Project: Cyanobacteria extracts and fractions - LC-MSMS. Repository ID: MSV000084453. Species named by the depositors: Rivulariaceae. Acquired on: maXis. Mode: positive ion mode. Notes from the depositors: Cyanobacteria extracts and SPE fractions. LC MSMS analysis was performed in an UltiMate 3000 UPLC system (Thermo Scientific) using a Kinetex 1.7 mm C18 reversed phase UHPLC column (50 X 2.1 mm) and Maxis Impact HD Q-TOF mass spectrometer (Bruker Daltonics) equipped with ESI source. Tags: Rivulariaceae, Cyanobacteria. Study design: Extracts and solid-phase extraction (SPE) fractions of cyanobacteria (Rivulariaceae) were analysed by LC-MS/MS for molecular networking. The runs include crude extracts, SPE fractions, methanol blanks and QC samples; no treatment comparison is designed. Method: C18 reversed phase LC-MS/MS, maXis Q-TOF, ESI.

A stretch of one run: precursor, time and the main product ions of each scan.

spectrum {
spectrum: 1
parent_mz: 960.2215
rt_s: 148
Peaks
90.947: 0.047
158.945: 0.044
226.938: 0.055
239.084: 0.051
339.184: 0.652
340.184: 0.138
341.197: 0.217
343.207: 0.047
357.195: 0.073
358.196: 0.097
622.043: 0.044
644.013: 1.000
645.011: 0.177
}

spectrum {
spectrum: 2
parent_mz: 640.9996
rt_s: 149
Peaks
188.900: 0.155
325.211: 0.302
538.009: 0.175
582.019: 0.159
602.022: 1.000
603.019: 0.271
}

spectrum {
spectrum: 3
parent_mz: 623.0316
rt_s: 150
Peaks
289.931: 0.055
331.943: 0.094
351.952: 0.055
393.963: 0.190
413.970: 0.120
415.965: 0.108
455.982: 0.169
457.981: 0.049
475.989: 0.171
477.984: 0.324
540.003: 0.876
541.004: 0.088
558.015: 0.271
623.032: 1.000
}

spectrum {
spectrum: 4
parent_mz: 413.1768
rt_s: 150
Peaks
109.075: 0.007
170.040: 0.007
248.090: 0.269
249.094: 0.040
292.080: 0.012
292.887: 0.007
362.964: 0.007
395.163: 0.009
396.166: 0.007
413.177: 1.000
}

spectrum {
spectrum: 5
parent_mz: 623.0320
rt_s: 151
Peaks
289.930: 0.063
331.943: 0.092
351.952: 0.062
393.964: 0.204
413.970: 0.127
415.967: 0.120
455.983: 0.198
457.978: 0.058
475.990: 0.201
477.985: 0.345
540.004: 0.898
541.006: 0.093
558.015: 0.300
623.032: 1.000
}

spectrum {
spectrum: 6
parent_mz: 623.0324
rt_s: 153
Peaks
289.931: 0.048
331.944: 0.091
351.952: 0.055
393.963: 0.192
413.971: 0.132
415.968: 0.108
455.982: 0.148
457.979: 0.053
475.990: 0.182
477.985: 0.341
540.004: 0.804
541.008: 0.082
558.014: 0.293
623.032: 1.000
}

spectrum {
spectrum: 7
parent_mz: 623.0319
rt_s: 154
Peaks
289.931: 0.058
331.943: 0.102
351.952: 0.073
393.963: 0.199
413.970: 0.137
415.966: 0.117
455.983: 0.183
457.980: 0.053
475.989: 0.201
477.985: 0.349
540.003: 0.857
541.007: 0.097
558.014: 0.277
623.032: 1.000
}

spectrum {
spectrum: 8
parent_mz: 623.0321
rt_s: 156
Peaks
289.931: 0.043
331.944: 0.098
351.952: 0.076
393.963: 0.187
413.970: 0.117
415.965: 0.097
455.983: 0.174
457.978: 0.054
475.990: 0.175
477.985: 0.304
540.003: 0.835
541.006: 0.088
558.014: 0.275
623.032: 1.000
}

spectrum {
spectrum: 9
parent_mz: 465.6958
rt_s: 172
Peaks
150.068: 1.000
225.031: 0.131
240.076: 0.101
303.111: 0.123
308.117: 0.250
309.119: 0.161
328.118: 0.105
385.139: 0.184
407.147: 0.197
434.677: 0.115
443.676: 0.118
444.187: 0.132
456.690: 0.259
465.694: 0.245
}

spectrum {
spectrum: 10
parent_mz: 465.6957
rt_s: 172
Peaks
140.125: 0.076
150.068: 1.000
168.083: 0.075
240.083: 0.087
308.118: 0.288
309.119: 0.089
332.117: 0.084
407.150: 0.101
407.658: 0.082
443.677: 0.125
444.155: 0.075
456.683: 0.140
457.690: 0.075
465.696: 0.203
}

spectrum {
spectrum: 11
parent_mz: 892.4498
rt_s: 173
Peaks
120.054: 0.064
150.068: 0.448
167.061: 0.126
172.075: 0.074
215.100: 0.131
243.097: 0.478
244.107: 0.106
295.152: 0.111
308.116: 0.065
326.140: 0.091
339.173: 0.065
420.185: 1.000
421.187: 0.266
874.440: 0.185
}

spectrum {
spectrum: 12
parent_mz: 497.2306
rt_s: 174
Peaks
140.083: 0.082
150.069: 0.418
151.070: 0.073
168.080: 0.124
274.131: 0.291
280.104: 0.101
302.115: 0.077
336.145: 0.108
336.650: 0.078
359.154: 0.079
438.687: 0.128
488.225: 0.132
488.729: 0.111
497.229: 1.000
}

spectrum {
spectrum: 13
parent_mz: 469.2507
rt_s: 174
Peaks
136.088: 0.463
140.083: 1.000
150.069: 0.625
151.070: 0.162
168.081: 0.695
186.130: 0.166
268.117: 0.417
269.138: 0.158
352.180: 0.139
357.702: 0.213
358.199: 0.148
417.207: 0.229
418.214: 0.139
435.218: 0.241
}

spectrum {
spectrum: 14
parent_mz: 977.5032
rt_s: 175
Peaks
339.183: 0.011
341.197: 0.016
355.184: 0.030
357.192: 0.024
358.202: 0.011
497.227: 0.018
506.234: 0.010
622.063: 0.018
644.016: 0.034
933.468: 0.020
959.530: 0.011
960.507: 0.014
974.998: 0.011
977.502: 1.000
}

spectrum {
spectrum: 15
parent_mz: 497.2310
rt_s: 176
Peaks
140.083: 0.098
150.068: 0.560
151.071: 0.108
271.096: 0.082
274.130: 0.531
280.101: 0.096
328.133: 0.143
336.148: 0.120
438.686: 0.128
447.153: 0.091
476.219: 0.099
488.227: 0.238
488.721: 0.083
497.228: 1.000
}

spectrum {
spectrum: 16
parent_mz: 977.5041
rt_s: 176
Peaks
150.068: 0.075
158.941: 0.096
215.104: 0.048
220.088: 0.048
355.179: 0.109
357.156: 0.056
357.196: 0.119
358.202: 0.052
359.208: 0.090
420.183: 0.234
421.182: 0.087
644.008: 0.109
824.687: 0.066
977.503: 1.000
}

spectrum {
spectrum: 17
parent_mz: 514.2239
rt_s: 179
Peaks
150.069: 1.000
274.131: 0.131
308.117: 0.338
353.138: 0.079
446.162: 0.083
455.683: 0.128
492.221: 0.089
492.711: 0.142
503.255: 0.110
505.217: 0.119
505.712: 0.109
507.226: 0.107
512.254: 0.319
514.223: 0.888
}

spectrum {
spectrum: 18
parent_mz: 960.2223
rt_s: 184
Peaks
90.946: 0.053
339.184: 0.640
340.186: 0.138
341.202: 0.255
342.204: 0.084
357.197: 0.090
644.012: 1.000
645.015: 0.103
646.008: 0.055
733.188: 0.050
752.748: 0.043
}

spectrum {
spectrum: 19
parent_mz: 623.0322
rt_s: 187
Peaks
289.932: 0.062
331.942: 0.088
351.952: 0.075
393.964: 0.198
413.969: 0.120
415.966: 0.111
455.982: 0.161
457.978: 0.049
475.990: 0.181
477.985: 0.302
540.003: 0.816
541.006: 0.089
558.014: 0.277
623.032: 1.000
}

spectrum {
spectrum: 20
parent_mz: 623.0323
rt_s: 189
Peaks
289.930: 0.053
331.945: 0.103
351.952: 0.066
393.964: 0.197
413.970: 0.135
415.965: 0.099
455.981: 0.162
457.978: 0.050
475.990: 0.171
477.985: 0.302
540.004: 0.831
541.007: 0.091
558.016: 0.306
623.032: 1.000
}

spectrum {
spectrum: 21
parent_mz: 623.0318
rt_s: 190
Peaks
289.931: 0.053
331.944: 0.099
351.950: 0.073
393.962: 0.180
413.969: 0.106
415.966: 0.111
455.983: 0.160
457.979: 0.054
475.989: 0.190
477.985: 0.342
540.003: 0.842
541.007: 0.099
558.014: 0.260
623.032: 1.000
}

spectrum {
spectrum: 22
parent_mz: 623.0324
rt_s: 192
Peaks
289.931: 0.053
331.943: 0.091
351.950: 0.069
393.963: 0.196
413.970: 0.104
415.966: 0.116
455.982: 0.155
457.980: 0.046
475.990: 0.176
477.986: 0.331
540.005: 0.777
541.007: 0.097
558.015: 0.250
623.032: 1.000
}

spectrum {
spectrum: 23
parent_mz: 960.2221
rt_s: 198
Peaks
339.184: 0.468
340.187: 0.163
341.200: 0.384
342.208: 0.074
357.197: 0.124
358.193: 0.048
622.028: 0.065
644.008: 1.000
645.012: 0.129
717.285: 0.048
748.707: 0.040
}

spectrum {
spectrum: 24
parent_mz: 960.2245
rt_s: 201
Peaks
226.936: 0.049
339.184: 0.300
340.185: 0.163
341.202: 0.263
357.191: 0.046
644.012: 1.000
645.007: 0.188
}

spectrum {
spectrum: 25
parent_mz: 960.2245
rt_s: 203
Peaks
90.948: 0.039
226.935: 0.043
339.185: 0.371
340.184: 0.118
341.195: 0.269
357.198: 0.059
622.021: 0.041
644.011: 1.000
645.014: 0.119
}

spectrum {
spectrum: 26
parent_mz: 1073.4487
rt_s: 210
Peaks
215.104: 0.244
243.098: 0.644
308.149: 0.837
326.162: 1.000
327.162: 0.264
439.249: 0.963
440.253: 0.371
498.096: 0.658
499.102: 0.235
500.096: 0.755
813.311: 0.198
912.358: 0.221
914.358: 0.299
1055.436: 0.246
}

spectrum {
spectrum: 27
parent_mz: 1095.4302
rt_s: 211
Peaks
226.937: 0.026
643.997: 0.034
1049.377: 0.032
1051.393: 0.028
1052.422: 0.029
1093.432: 0.964
1095.431: 1.000
}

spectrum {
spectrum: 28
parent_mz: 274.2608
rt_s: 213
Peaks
84.929: 0.047
88.046: 0.066
97.963: 0.023
99.956: 0.038
102.062: 0.027
106.059: 0.084
117.972: 0.024
136.950: 0.024
152.928: 0.036
229.983: 0.023
256.249: 0.225
257.251: 0.037
259.897: 0.024
274.261: 1.000
}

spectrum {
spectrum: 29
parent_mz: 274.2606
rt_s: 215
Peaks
70.033: 0.020
84.931: 0.023
88.045: 0.092
99.960: 0.026
102.065: 0.019
106.058: 0.075
131.062: 0.019
148.989: 0.022
152.922: 0.021
206.960: 0.026
214.901: 0.025
256.249: 0.130
257.252: 0.033
274.261: 1.000
}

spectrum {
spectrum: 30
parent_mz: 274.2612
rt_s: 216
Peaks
70.033: 0.026
84.931: 0.049
88.047: 0.103
99.958: 0.042
102.063: 0.036
106.058: 0.117
152.928: 0.023
158.903: 0.026
170.936: 0.039
206.960: 0.028
212.218: 0.048
230.233: 0.038
256.249: 0.174
274.260: 1.000
}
